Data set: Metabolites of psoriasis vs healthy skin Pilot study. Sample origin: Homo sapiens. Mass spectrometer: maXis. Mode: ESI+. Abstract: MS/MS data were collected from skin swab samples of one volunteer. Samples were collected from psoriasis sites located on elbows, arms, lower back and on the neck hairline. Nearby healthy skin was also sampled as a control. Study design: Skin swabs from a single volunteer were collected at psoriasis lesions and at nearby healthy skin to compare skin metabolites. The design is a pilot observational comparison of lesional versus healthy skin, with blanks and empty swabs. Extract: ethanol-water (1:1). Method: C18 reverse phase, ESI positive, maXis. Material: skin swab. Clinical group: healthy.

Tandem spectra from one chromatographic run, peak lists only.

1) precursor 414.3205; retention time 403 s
89.061 -> 0.26 / 121.063 -> 0.42 / 121.093 -> 0.28 / 127.151 -> 0.23 / 133.087 -> 0.23 / 165.092 -> 0.75 / 183.100 -> 0.23 / 209.116 -> 0.29 / 229.165 -> 0.22 / 234.173 -> 0.26 / 259.065 -> 0.24 / 271.155 -> 1.00 / 272.159 -> 0.62 / 291.226 -> 0.23 / 365.220 -> 0.24 / 387.408 -> 0.29 / 396.412 -> 0.28 / 397.293 -> 0.97 / 398.303 -> 0.59 / 399.300 -> 0.27 / 412.297 -> 0.27 / 414.324 -> 0.26

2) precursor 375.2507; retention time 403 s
90.060 -> 0.10 / 174.105 -> 0.13 / 199.121 -> 0.08 / 231.050 -> 0.09 / 250.146 -> 0.12 / 265.171 -> 0.11 / 281.240 -> 0.07 / 291.304 -> 0.09 / 298.184 -> 0.12 / 299.136 -> 0.10 / 317.165 -> 0.13 / 332.198 -> 0.15 / 333.202 -> 0.11 / 333.852 -> 0.10 / 341.281 -> 0.09 / 355.166 -> 0.09 / 355.218 -> 0.12 / 356.313 -> 0.08 / 359.190 -> 0.10 / 373.231 -> 0.11 / 373.300 -> 0.10 / 375.252 -> 1.00

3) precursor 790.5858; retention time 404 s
89.060 -> 0.18 / 133.087 -> 0.27 / 171.099 -> 0.17 / 175.079 -> 0.18 / 177.111 -> 0.26 / 194.930 -> 0.20 / 229.147 -> 0.24 / 286.997 -> 0.20 / 314.209 -> 0.16 / 317.218 -> 0.19 / 371.248 -> 0.16 / 461.283 -> 0.16 / 465.267 -> 0.17 / 489.352 -> 0.17 / 495.214 -> 0.18 / 496.329 -> 0.17 / 516.107 -> 0.17 / 517.933 -> 0.21 / 592.327 -> 0.20 / 595.088 -> 0.18 / 774.376 -> 0.17 / 790.585 -> 1.00

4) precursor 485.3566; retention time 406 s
109.101 -> 0.57 / 121.065 -> 0.61 / 135.115 -> 0.63 / 159.115 -> 0.58 / 174.037 -> 0.59 / 183.065 -> 0.60 / 187.144 -> 0.60 / 189.088 -> 0.65 / 189.107 -> 0.68 / 199.127 -> 0.57 / 258.928 -> 0.72 / 259.155 -> 0.56 / 281.157 -> 0.62 / 286.109 -> 0.75 / 287.199 -> 0.63 / 305.190 -> 0.56 / 318.171 -> 0.56 / 353.654 -> 0.65 / 405.319 -> 0.62 / 421.119 -> 0.62 / 465.363 -> 0.73 / 485.350 -> 1.00

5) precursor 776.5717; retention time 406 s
98.900 -> 0.07 / 99.116 -> 0.07 / 111.120 -> 0.07 / 117.089 -> 0.10 / 133.085 -> 0.36 / 159.104 -> 0.09 / 177.111 -> 0.12 / 191.102 -> 0.08 / 213.219 -> 0.13 / 223.144 -> 0.07 / 227.126 -> 0.07 / 237.133 -> 0.10 / 257.258 -> 0.09 / 301.275 -> 0.09 / 313.268 -> 0.10 / 354.192 -> 0.07 / 477.350 -> 0.08 / 621.707 -> 0.08 / 715.522 -> 0.10 / 759.557 -> 0.10 / 760.551 -> 0.08 / 776.568 -> 1.00

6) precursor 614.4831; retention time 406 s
89.058 -> 0.32 / 99.117 -> 0.21 / 109.067 -> 0.19 / 131.069 -> 0.16 / 168.041 -> 0.16 / 177.111 -> 0.18 / 178.117 -> 0.31 / 191.099 -> 0.16 / 217.202 -> 0.24 / 233.182 -> 0.17 / 245.141 -> 0.26 / 263.238 -> 0.16 / 270.104 -> 0.20 / 291.219 -> 0.17 / 363.236 -> 0.18 / 394.364 -> 0.17 / 425.348 -> 0.18 / 597.335 -> 0.17 / 597.456 -> 0.21 / 598.459 -> 0.19 / 611.405 -> 0.16 / 614.488 -> 1.00

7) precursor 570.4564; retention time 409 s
89.060 -> 0.33 / 133.087 -> 0.28 / 139.078 -> 0.16 / 155.086 -> 0.14 / 163.077 -> 0.14 / 177.115 -> 0.34 / 195.130 -> 0.15 / 197.084 -> 0.14 / 221.143 -> 0.17 / 229.144 -> 0.14 / 253.142 -> 0.14 / 254.111 -> 0.15 / 315.301 -> 0.25 / 371.244 -> 0.15 / 421.356 -> 0.14 / 442.291 -> 0.14 / 487.361 -> 0.14 / 492.978 -> 0.18 / 553.432 -> 0.51 / 554.427 -> 0.15 / 566.687 -> 0.14 / 570.456 -> 1.00

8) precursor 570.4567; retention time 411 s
89.061 -> 0.27 / 109.132 -> 0.09 / 123.112 -> 0.10 / 133.086 -> 0.24 / 157.088 -> 0.10 / 167.110 -> 0.09 / 181.088 -> 0.08 / 195.136 -> 0.08 / 221.121 -> 0.08 / 221.143 -> 0.08 / 221.177 -> 0.08 / 271.266 -> 0.08 / 311.270 -> 0.09 / 315.294 -> 0.15 / 349.130 -> 0.08 / 452.296 -> 0.08 / 501.262 -> 0.11 / 553.430 -> 0.43 / 554.438 -> 0.19 / 555.434 -> 0.11 / 567.350 -> 0.08 / 570.456 -> 1.00

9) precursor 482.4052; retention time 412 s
89.063 -> 0.45 / 125.134 -> 0.22 / 133.086 -> 0.26 / 135.078 -> 0.25 / 178.112 -> 0.22 / 221.142 -> 0.24 / 239.158 -> 0.23 / 251.125 -> 0.22 / 266.176 -> 0.33 / 283.174 -> 0.20 / 289.211 -> 0.21 / 369.225 -> 0.30 / 375.331 -> 0.28 / 385.314 -> 0.24 / 401.248 -> 0.22 / 422.324 -> 0.25 / 449.325 -> 0.37 / 451.300 -> 0.23 / 465.376 -> 1.00 / 465.421 -> 0.21 / 466.380 -> 0.40 / 482.409 -> 0.90

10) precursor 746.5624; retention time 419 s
113.132 -> 0.25 / 127.108 -> 0.27 / 131.072 -> 0.29 / 169.203 -> 0.25 / 193.127 -> 0.26 / 193.183 -> 0.22 / 216.917 -> 0.21 / 217.145 -> 0.22 / 227.165 -> 0.22 / 233.077 -> 0.21 / 283.254 -> 0.24 / 326.706 -> 0.25 / 367.320 -> 0.24 / 441.334 -> 0.23 / 445.223 -> 0.29 / 446.246 -> 0.22 / 469.332 -> 0.21 / 478.264 -> 0.23 / 709.447 -> 0.23 / 739.128 -> 0.22 / 743.446 -> 0.33 / 746.562 -> 1.00

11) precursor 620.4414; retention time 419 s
81.035 -> 0.08 / 95.084 -> 0.09 / 136.069 -> 0.09 / 171.099 -> 0.09 / 188.165 -> 0.12 / 219.133 -> 0.08 / 234.073 -> 0.08 / 257.191 -> 0.09 / 265.200 -> 0.08 / 293.186 -> 0.08 / 301.188 -> 0.08 / 338.127 -> 0.09 / 355.241 -> 0.08 / 411.237 -> 0.09 / 433.324 -> 0.09 / 435.306 -> 0.08 / 458.350 -> 0.10 / 476.257 -> 0.08 / 504.820 -> 0.10 / 516.292 -> 0.08 / 618.350 -> 0.20 / 620.440 -> 1.00

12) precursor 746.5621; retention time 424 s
104.081 -> 0.58 / 123.079 -> 0.50 / 123.117 -> 0.64 / 127.079 -> 0.67 / 133.094 -> 0.48 / 145.105 -> 0.67 / 163.107 -> 0.47 / 177.113 -> 0.51 / 195.138 -> 0.49 / 201.084 -> 0.47 / 262.156 -> 0.57 / 300.154 -> 0.60 / 382.182 -> 0.65 / 417.224 -> 0.52 / 418.228 -> 0.51 / 465.219 -> 0.55 / 520.787 -> 0.50 / 543.597 -> 0.51 / 551.323 -> 0.53 / 743.517 -> 0.58 / 744.472 -> 0.54 / 746.552 -> 1.00
